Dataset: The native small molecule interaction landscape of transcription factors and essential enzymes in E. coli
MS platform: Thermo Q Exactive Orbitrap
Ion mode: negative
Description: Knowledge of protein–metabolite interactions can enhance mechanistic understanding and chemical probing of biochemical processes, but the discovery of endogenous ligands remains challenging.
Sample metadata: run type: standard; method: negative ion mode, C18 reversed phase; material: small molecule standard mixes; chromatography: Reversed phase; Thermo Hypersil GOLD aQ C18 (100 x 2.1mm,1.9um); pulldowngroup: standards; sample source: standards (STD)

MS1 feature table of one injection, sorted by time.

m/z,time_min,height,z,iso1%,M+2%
519.147,2.07,6.5e4,-,-,-
670.062,2.07,5.0e4,-,-,-
608.077,2.07,4.0e4,-,-,-
624.056,2.07,3.9e4,-,-,-
229.108,2.07,1.3e4,-,-,-
180.949,2.07,9.9e3,-,-,-
399.156,2.07,9.6e3,-,-,-
431.156,2.09,6.1e4,-,-,-
293.935,2.09,1.0e4,-,-,-
334.926,2.09,9.2e3,-,-,-
281.140,2.11,9.7e3,-,-,-
277.039,2.11,8.9e3,-,-,-
208.069,2.13,5.9e4,-,-,-
192.951,2.13,3.9e4,-,-,-
275.041,2.13,3.0e4,-,-,-
320.889,2.13,1.2e4,-,-,-
260.923,2.13,9.6e3,-,-,-
266.902,2.15,2.2e4,-,-,-
218.913,2.15,2.0e4,-,-,-
173.081,2.15,1.4e4,-,-,-
188.974,2.17,3.9e4,-,-,-
552.831,2.17,1.2e4,-,-,-
222.918,2.17,1.1e4,-,-,-
510.768,2.18,1.2e4,-,-,-
320.876,2.18,1.2e4,-,-,-
252.923,2.20,2.1e4,-,-,-
468.792,2.20,1.1e4,-,-,-
342.880,2.20,1.1e4,-,-,-
448.853,2.22,1.6e4,-,-,-
486.783,2.22,1.5e4,-,-,-
377.004,2.24,9.5e3,-,-,-
532.841,2.24,9.1e3,-,-,-
236.096,2.26,6.8e4,-,-,-
326.869,2.26,4.2e4,-,-,-
259.119,2.26,1.7e4,-,-,-
314.922,2.26,1.5e4,-,-,-
410.838,2.26,1.4e4,-,-,-
540.760,2.26,1.2e4,-,-,-
484.802,2.26,1.1e4,-,-,-
196.979,2.26,1.0e4,-,-,-
